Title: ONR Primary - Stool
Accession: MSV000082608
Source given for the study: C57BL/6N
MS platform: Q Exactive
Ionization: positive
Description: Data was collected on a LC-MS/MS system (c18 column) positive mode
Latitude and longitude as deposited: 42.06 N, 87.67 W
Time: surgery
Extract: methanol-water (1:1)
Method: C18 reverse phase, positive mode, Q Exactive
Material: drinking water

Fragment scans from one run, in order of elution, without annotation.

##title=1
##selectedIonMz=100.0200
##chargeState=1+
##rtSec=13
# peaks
(95.0189 89)|(83.0143 58)|(82.0138 999)|(78.0092 38)|(77.0085 532)|
(59.9990 44)|(58.9982 608)
END

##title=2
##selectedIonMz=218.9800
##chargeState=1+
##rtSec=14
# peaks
(218.9836 999)|(201.9738 22)|(200.9728 167)|(191.9894 28)|(190.9886 223)|
(182.9615 13)|(172.9780 37)|(162.9937 39)|(154.9669 5)|(153.0092 8)|
(144.9832 7)|(134.9987 32)|(116.9882 13)|(84.9597 30)
END

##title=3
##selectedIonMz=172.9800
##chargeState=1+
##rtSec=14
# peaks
(172.9768 226)|(163.9948 163)|(162.9937 999)|(155.0192 179)|(153.0098 131)|
(152.9652 124)|(150.0065 190)|(149.9592 290)|(149.9408 298)|(149.0086 181)|
(144.9836 54)|(141.0021 101)|(140.0032 47)|(134.9988 287)|(132.9032 129)|
(131.9303 148)|(131.0194 257)|(128.0193 399)|(123.0141 54)|(119.0192 145)|
(117.9698 253)|(113.0085 48)|(105.0033 397)|(90.9035 127)|(86.9929 143)|
(84.9597 230)|(71.9525 51)|(68.9829 117)
END

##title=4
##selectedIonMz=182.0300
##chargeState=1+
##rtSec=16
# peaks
(162.9940 22)|(159.0615 12)|(159.0170 89)|(156.9965 25)|(147.9915 23)|
(146.0294 18)|(145.9897 13)|(141.0505 20)|(141.0063 97)|(137.0019 51)|
(136.0010 900)|(134.9983 15)|(128.0192 95)|(120.0324 10)|(118.9912 56)|
(118.0344 18)|(117.9904 999)|(102.0219 35)|(101.0253 11)|(100.0243 28)|
(99.9798 100)|(84.9597 24)|(76.9643 11)|(58.9538 84)
END

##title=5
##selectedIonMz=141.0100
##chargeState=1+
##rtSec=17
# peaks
(141.0070 15)|(137.0018 41)|(136.0454 10)|(136.0010 472)|(128.0192 178)|
(123.0402 28)|(123.0139 23)|(119.0359 20)|(119.0189 29)|(118.9912 51)|
(118.0348 334)|(117.9904 592)|(110.0086 22)|(105.0033 110)|(101.0250 65)|
(100.0243 999)|(99.9798 73)|(86.9927 59)|(83.0143 11)|(82.0139 189)|
(77.0084 12)|(76.9640 13)|(68.9824 29)|(59.9546 20)|(58.9981 18)|
(58.9538 262)
END

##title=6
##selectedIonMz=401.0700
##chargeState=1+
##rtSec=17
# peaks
(378.8565 41)|(372.8614 36)|(364.8766 48)|(363.8825 39)|(360.8420 32)|
(354.8962 39)|(354.8491 49)|(305.0702 35)|(275.0612 58)|(263.0609 60)|
(257.0505 56)|(257.0261 55)|(255.7664 27)|(246.0526 65)|(245.0505 999)|
(239.0172 61)|(227.0405 45)|(197.0295 65)|(185.0295 186)|(173.0293 99)|
(167.0190 39)|(161.0290 58)|(157.0351 40)|(155.0190 122)|(143.0196 97)|
(84.9599 33)|(80.9478 29)|(58.9578 27)
END

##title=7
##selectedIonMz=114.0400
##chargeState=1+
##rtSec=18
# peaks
(114.0400 29)|(109.0347 10)|(108.9582 25)|(101.0250 87)|(100.0243 999)|
(95.0189 37)|(91.0240 25)|(90.9477 142)|(89.0086 11)|(83.0144 12)|
(82.0139 178)|(80.0345 56)|(78.0094 12)|(77.0086 137)|(72.9374 331)|
(71.9521 16)|(71.0294 273)|(70.9981 17)|(62.0241 15)|(58.9982 90)
END

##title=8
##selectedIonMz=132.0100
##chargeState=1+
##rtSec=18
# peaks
(127.0007 36)|(123.0402 24)|(119.0356 20)|(119.0190 13)|(118.9914 22)|
(118.0349 339)|(117.9904 369)|(114.0401 72)|(113.9637 69)|(109.0341 18)|
(108.9902 39)|(108.9139 20)|(105.0032 19)|(101.0251 60)|(100.0243 999)|
(99.9799 39)|(95.0190 17)|(91.0241 59)|(90.9478 59)|(90.9033 235)|
(82.0139 187)|(77.0085 68)|(72.9374 137)|(71.9522 24)|(59.9546 16)|
(58.9982 43)|(58.9538 245)|(56.9652 15)
END

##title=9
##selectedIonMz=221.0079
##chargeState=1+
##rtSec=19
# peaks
(221.0078 29)|(216.9365 34)|(206.9669 12)|(202.9965 64)|(198.9925 89)|
(198.9259 45)|(197.9917 999)|(192.9862 11)|(192.9489 10)|(180.9818 78)|
(179.9811 968)|(161.9710 14)|(128.0191 33)|(119.0360 14)|(118.0348 173)|
(101.0251 39)|(100.0243 500)|(84.9599 65)|(82.0138 119)
END

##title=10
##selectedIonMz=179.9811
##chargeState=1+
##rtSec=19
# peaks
(179.9810 369)|(174.9751 40)|(158.0171 16)|(157.0179 29)|(156.9647 31)|
(123.0403 28)|(119.0358 24)|(118.0349 320)|(101.0249 66)|(100.0243 999)|
(84.9599 19)|(82.0139 184)|(56.9653 25)
END

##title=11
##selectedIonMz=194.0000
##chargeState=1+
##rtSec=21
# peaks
(179.9816 76)|(171.0137 26)|(152.9391 23)|(149.0610 22)|(149.0081 110)|
(141.9701 42)|(140.0028 45)|(135.0440 999)|(130.0168 75)|(129.0204 22)|
(107.0490 34)|(100.0243 81)|(84.9598 127)|(71.9522 24)|(58.0655 320)
END

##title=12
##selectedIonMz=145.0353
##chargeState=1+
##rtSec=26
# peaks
(145.0348 19)|(130.9818 74)|(128.0193 24)|(122.0192 999)|(121.9662 565)|
(120.9806 12)|(116.9661 27)|(104.0085 23)|(103.9555 53)|(102.9704 39)|
(97.0076 92)|(84.9598 255)|(78.9972 11)|(62.9295 107)
END

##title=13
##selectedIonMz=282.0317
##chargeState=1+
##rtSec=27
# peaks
(277.0282 108)|(259.0159 999)|(241.0056 123)|(219.0249 71)|(190.9535 390)|
(179.0592 271)|(172.9426 343)|(160.7963 87)|(150.0774 90)|(136.0622 139)|
(119.9404 85)|(62.9725 54)
END

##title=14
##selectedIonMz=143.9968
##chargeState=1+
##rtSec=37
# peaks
(125.9865 11)|(122.0192 776)|(121.9662 390)|(120.9808 73)|(120.0236 374)|
(104.0088 11)|(103.9556 35)|(102.9702 203)|(102.0129 28)|(97.0075 172)|
(84.9598 999)|(78.9971 27)|(62.9294 80)|(60.9580 12)|(56.9653 14)
END

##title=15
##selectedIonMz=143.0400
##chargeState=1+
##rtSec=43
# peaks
(143.0399 12)|(121.0270 14)|(120.9810 67)|(120.0236 933)|(102.9702 171)|
(102.9483 11)|(102.0216 12)|(102.0129 67)|(97.0076 225)|(88.0234 16)|
(84.9598 999)|(83.9295 11)|(79.0180 15)|(78.9971 63)|(71.9521 13)|
(60.9869 36)|(60.9581 29)|(56.9652 15)
END

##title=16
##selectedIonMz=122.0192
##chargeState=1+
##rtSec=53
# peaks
(122.0192 999)|(120.0240 15)|(118.0348 20)|(116.9662 18)|(104.0083 14)|
(102.9702 40)|(100.0245 83)|(99.0032 58)|(97.0076 286)|(95.0859 11)|
(93.0701 14)|(88.0232 45)|(84.9597 230)|(81.0706 11)|(79.0544 13)|
(79.0181 81)|(78.9971 58)|(74.0806 9)|(62.9295 81)|(56.9652 19)
END

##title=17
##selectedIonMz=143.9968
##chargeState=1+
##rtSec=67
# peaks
(143.9966 17)|(122.0193 547)|(121.9662 92)|(120.9809 60)|(120.0236 294)|
(102.9703 193)|(102.0130 19)|(97.0076 132)|(84.9598 999)|(78.9971 31)|
(56.9653 26)
END

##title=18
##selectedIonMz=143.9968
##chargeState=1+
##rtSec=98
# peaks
(143.9968 19)|(122.0193 511)|(121.9664 50)|(120.9808 65)|(120.0237 269)|
(102.9703 200)|(102.0132 16)|(97.0076 113)|(84.9598 999)|(79.0181 23)|
(78.9973 19)|(71.9521 18)|(56.9653 23)
END

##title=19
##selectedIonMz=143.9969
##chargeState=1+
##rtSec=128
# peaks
(122.0193 649)|(121.9662 78)|(121.0271 17)|(120.9808 59)|(120.0237 455)|
(102.9703 189)|(102.0131 30)|(97.0076 169)|(88.0233 11)|(84.9598 999)|
(79.0183 36)|(78.9974 42)|(71.9523 20)|(62.9295 11)|(60.9868 17)|
(60.9581 19)|(56.9652 23)
END

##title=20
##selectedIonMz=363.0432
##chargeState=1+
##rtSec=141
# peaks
(363.0431 529)|(356.1690 49)|(353.0600 999)|(335.0490 371)|(208.0393 107)|
(180.0443 83)|(150.9532 55)|(110.1219 45)|(84.9600 58)
END

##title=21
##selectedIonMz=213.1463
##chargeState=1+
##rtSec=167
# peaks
(213.1456 999)|(197.1199 51)|(149.9404 488)|(131.9298 260)|(96.0436 43)|
(92.9917 42)|(88.0758 179)|(84.9598 72)
END

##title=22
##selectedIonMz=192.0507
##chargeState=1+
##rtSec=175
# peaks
(192.0506 10)|(171.0310 104)|(170.0347 128)|(169.0521 251)|(169.0347 999)|
(168.9837 33)|(168.0558 200)|(167.0557 38)|(153.0209 39)|(152.0240 38)|
(151.0411 68)|(151.0240 204)|(150.0449 45)|(149.0449 20)|(133.0643 26)
END

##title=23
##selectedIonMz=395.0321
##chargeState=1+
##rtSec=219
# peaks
(386.0492 67)|(385.0853 56)|(385.0486 999)|(367.0388 695)|(355.0449 219)|
(352.0160 74)|(349.0306 73)|(175.9295 67)|(80.1044 47)
END

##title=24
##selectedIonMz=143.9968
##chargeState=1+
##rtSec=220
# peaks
(122.0192 999)|(121.9661 208)|(121.0270 13)|(120.9809 42)|(120.0236 478)|
(104.0084 23)|(102.9702 98)|(102.0128 37)|(97.0076 209)|(88.0230 39)|
(84.9598 596)|(79.0180 84)|(78.9970 53)|(70.0129 23)|(62.9294 38)|
(60.9869 24)|(60.9581 64)|(56.9652 28)
END

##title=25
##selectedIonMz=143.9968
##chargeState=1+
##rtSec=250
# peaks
(122.0192 999)|(121.9661 256)|(121.0269 26)|(120.9807 21)|(120.0236 372)|
(104.0087 23)|(103.9554 14)|(102.9703 90)|(102.0129 24)|(97.0076 204)|
(88.0233 163)|(84.9598 500)|(79.0180 255)|(78.9973 39)|(70.0129 41)|
(62.9295 40)|(60.9869 24)|(60.9581 63)|(56.9653 42)
END

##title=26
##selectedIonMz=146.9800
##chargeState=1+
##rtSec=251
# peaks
(146.9810 31)|(142.0255 66)|(132.9733 34)|(130.0289 135)|(124.0150 698)|
(123.9644 999)|(123.0229 72)|(122.0191 226)|(119.0856 42)|(105.9536 54)|
(105.0691 42)|(97.0075 66)|(88.9524 35)|(86.8878 27)|(64.9553 115)|
(64.9277 235)|(63.9731 27)
END

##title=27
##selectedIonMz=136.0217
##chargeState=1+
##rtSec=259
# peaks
(136.0216 999)|(109.0760 134)|(95.0606 39)|(94.0653 27)|(54.0344 16)
END

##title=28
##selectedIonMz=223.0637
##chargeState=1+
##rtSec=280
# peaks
(223.0637 999)|(209.0115 146)|(207.0324 129)|(199.9959 91)|(194.9927 23)|
(176.9821 47)|(155.9745 24)|(141.9588 41)|(120.0533 21)|(113.9639 31)|
(91.0573 135)|(73.0470 104)
END

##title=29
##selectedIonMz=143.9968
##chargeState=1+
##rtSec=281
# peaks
(122.0192 999)|(121.9661 414)|(120.9807 36)|(120.0235 312)|(104.0087 26)|
(103.9555 39)|(102.9702 86)|(102.0129 28)|(97.0283 25)|(97.0076 159)|
(88.0232 416)|(84.9598 479)|(81.0145 13)|(79.0180 801)|(78.9973 41)|
(70.0128 126)|(62.9294 82)|(60.9869 11)|(60.9581 71)|(56.9653 73)
END

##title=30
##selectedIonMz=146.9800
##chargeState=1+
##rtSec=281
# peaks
(146.9803 26)|(142.0255 20)|(130.0286 39)|(124.0148 390)|(123.9643 999)|
(123.0225 41)|(122.0193 90)|(119.0853 45)|(105.9538 89)|(105.0705 21)|
(90.9087 17)|(72.0693 17)|(64.9550 34)|(64.9276 247)|(57.9744 15)
END

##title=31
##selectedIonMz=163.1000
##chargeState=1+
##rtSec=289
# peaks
(163.0976 896)|(146.0711 39)|(141.0246 35)|(140.9724 72)|(140.0299 405)|
(139.9820 559)|(123.0794 54)|(122.0705 49)|(121.9576 46)|(121.1012 40)|
(118.0346 367)|(116.9662 273)|(100.0244 999)|(82.0139 167)|(80.9452 176)
END

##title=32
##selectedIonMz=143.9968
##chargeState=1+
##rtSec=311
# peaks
(122.0192 999)|(121.9662 879)|(120.9808 11)|(120.0237 250)|(104.0087 26)|
(103.9556 75)|(102.9702 95)|(97.0076 145)|(88.0232 315)|(84.9598 398)|
(81.0145 28)|(80.0163 12)|(79.0180 773)|(78.9972 26)|(70.0129 111)|
(62.9295 155)|(60.9581 82)|(56.9653 67)
END

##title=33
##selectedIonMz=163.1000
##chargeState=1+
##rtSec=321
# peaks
(163.0978 855)|(140.9727 44)|(140.0298 271)|(139.9820 405)|(131.9744 48)|
(123.0793 42)|(122.0707 51)|(121.9578 32)|(118.0350 312)|(116.9663 191)|
(115.9423 28)|(113.9636 184)|(107.0857 34)|(105.0341 33)|(102.1278 32)|
(100.0243 999)|(93.0699 33)|(82.0139 70)|(80.9451 47)|(72.9375 53)
END

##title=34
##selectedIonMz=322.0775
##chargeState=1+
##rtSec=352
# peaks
(300.0622 141)|(299.0613 999)|(284.0321 25)|(283.0300 137)|(281.0507 128)|
(266.9997 16)|(91.0576 14)
END

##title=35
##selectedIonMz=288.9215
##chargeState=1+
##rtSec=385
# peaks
(261.9361 60)|(242.9060 248)|(220.9345 130)|(115.0739 60)|(90.9766 999)
END

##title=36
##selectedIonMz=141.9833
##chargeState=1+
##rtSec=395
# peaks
(131.9743 42)|(120.0240 144)|(118.9674 725)|(116.9716 29)|(113.9635 125)|
(100.9569 36)|(99.0914 23)|(97.0286 23)|(97.0080 29)|(90.9477 47)|
(88.0232 544)|(79.0181 999)|(75.0999 41)|(74.0967 30)|(72.9374 167)|
(70.0127 160)|(60.9581 231)|(60.0448 42)|(59.9306 133)|(59.0608 23)|
(58.9610 104)|(58.0657 18)|(56.9652 114)|(56.9427 29)
END

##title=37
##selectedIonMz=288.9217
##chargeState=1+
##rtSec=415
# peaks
(242.9063 115)|(220.9349 109)|(109.1087 58)|(97.1202 55)|(90.9768 999)
END

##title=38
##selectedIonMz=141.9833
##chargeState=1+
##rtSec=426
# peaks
(131.9746 18)|(120.0238 22)|(118.9673 475)|(116.9719 16)|(113.9640 56)|
(100.9569 22)|(99.0915 11)|(97.0289 11)|(90.9479 39)|(88.0232 534)|
(79.0180 999)|(77.0148 12)|(75.1003 15)|(72.9374 71)|(70.0128 179)|
(60.9581 100)|(59.9306 98)|(58.9613 39)|(56.9653 85)|(56.9428 17)
END

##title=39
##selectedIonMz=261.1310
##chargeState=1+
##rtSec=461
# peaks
(261.1317 999)|(145.9633 67)|(84.9600 112)
END

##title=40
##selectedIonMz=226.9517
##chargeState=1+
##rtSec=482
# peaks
(110.1143 60)|(91.0542 72)|(90.9766 999)|(83.0854 116)
END

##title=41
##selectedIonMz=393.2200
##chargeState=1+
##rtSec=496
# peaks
(347.1892 472)|(330.1795 43)|(329.2119 48)|(329.1768 999)|(327.1615 127)|
(311.1677 186)|(309.1500 274)|(307.1361 195)|(121.8549 35)|(65.0528 29)
END

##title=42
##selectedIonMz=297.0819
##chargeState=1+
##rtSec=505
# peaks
(283.0301 999)|(181.9408 445)|(152.1805 414)|(120.1519 371)|(111.1167 590)|
(91.0577 632)|(71.0861 352)|(57.0704 417)
END

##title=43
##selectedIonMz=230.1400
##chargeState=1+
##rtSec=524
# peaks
(230.1420 999)|(189.1128 108)|(189.0762 55)|(148.0871 255)|(53.9418 44)
END

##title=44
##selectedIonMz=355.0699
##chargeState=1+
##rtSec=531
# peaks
(355.0704 380)|(331.3047 27)|(313.2923 22)|(303.0197 62)|(286.0089 86)|
(285.0090 446)|(268.9785 97)|(266.9998 14)|(258.8637 13)|(210.1509 12)|
(131.0886 63)|(117.0731 67)|(114.0734 30)|(113.9633 16)|(103.0753 57)|
(95.0160 136)|(93.0365 105)|(92.0566 15)|(91.0574 999)|(81.0005 17)|
(79.0211 82)|(77.0054 48)|(75.0263 30)|(73.0471 345)|(71.0857 17)|
(62.9899 17)|(61.0108 75)|(57.0703 18)
END

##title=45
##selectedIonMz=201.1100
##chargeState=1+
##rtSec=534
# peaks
(161.0949 999)|(155.9746 715)|(119.9572 890)|(104.0035 574)
END

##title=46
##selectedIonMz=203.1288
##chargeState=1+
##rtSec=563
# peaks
(164.0813 12)|(163.0979 32)|(154.9901 103)|(131.9742 435)|(116.0530 10)|
(113.9637 999)|(90.9478 34)|(72.9373 87)|(71.9296 11)
END

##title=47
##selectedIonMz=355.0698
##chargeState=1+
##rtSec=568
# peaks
(355.0682 244)|(285.0090 506)|(272.9992 68)|(155.0168 61)|(142.1240 63)|
(135.0945 63)|(103.0753 549)|(91.0574 999)|(73.0471 423)
END

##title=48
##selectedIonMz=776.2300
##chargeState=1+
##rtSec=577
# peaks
(445.1187 25)|(430.0902 29)|(429.0880 157)|(415.0367 26)|(373.0802 88)|
(372.1009 25)|(371.1012 248)|(360.0302 57)|(359.0282 514)|(356.0712 138)|
(355.0701 913)|(344.9758 26)|(342.9953 26)|(303.0197 52)|(300.0621 104)|
(299.0611 831)|(297.0816 88)|(286.0085 72)|(285.0093 503)|(281.0509 107)|
(268.9775 75)|(239.0945 53)|(225.0428 244)|(223.0638 341)|(167.0553 306)|
(149.0445 91)|(91.0574 999)|(73.0471 399)
END

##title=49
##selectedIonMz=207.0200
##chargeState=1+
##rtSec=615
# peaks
(184.0016 109)|(165.9911 55)|(165.1134 29)|(156.9906 54)|(138.9801 17)|
(133.9747 306)|(116.9727 40)|(115.9641 999)
END

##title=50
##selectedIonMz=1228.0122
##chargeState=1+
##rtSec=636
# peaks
(879.5280 58)|(783.6857 55)|(674.7269 52)|(630.9197 55)|(565.5675 390)|
(369.1708 46)|(330.6922 47)|(327.3370 263)|(310.3087 999)|(309.3258 407)|
(299.3058 239)|(296.9592 52)|(282.2785 975)|(281.2953 438)|(68.0161 42)
END

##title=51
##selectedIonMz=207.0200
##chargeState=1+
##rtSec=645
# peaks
(184.0016 108)|(165.9909 46)|(165.1136 28)|(156.9906 38)|(142.9747 19)|
(133.9747 310)|(116.9723 50)|(115.9641 999)|(84.9459 18)
END

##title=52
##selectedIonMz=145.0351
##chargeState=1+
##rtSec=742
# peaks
(145.0350 25)|(126.9555 21)|(122.0192 999)|(121.9662 362)|(120.9808 16)|
(120.9649 14)|(120.0236 18)|(104.0084 27)|(103.9557 25)|(102.9704 57)|
(97.0076 93)|(84.9598 272)|(78.9972 21)|(62.9295 72)
END
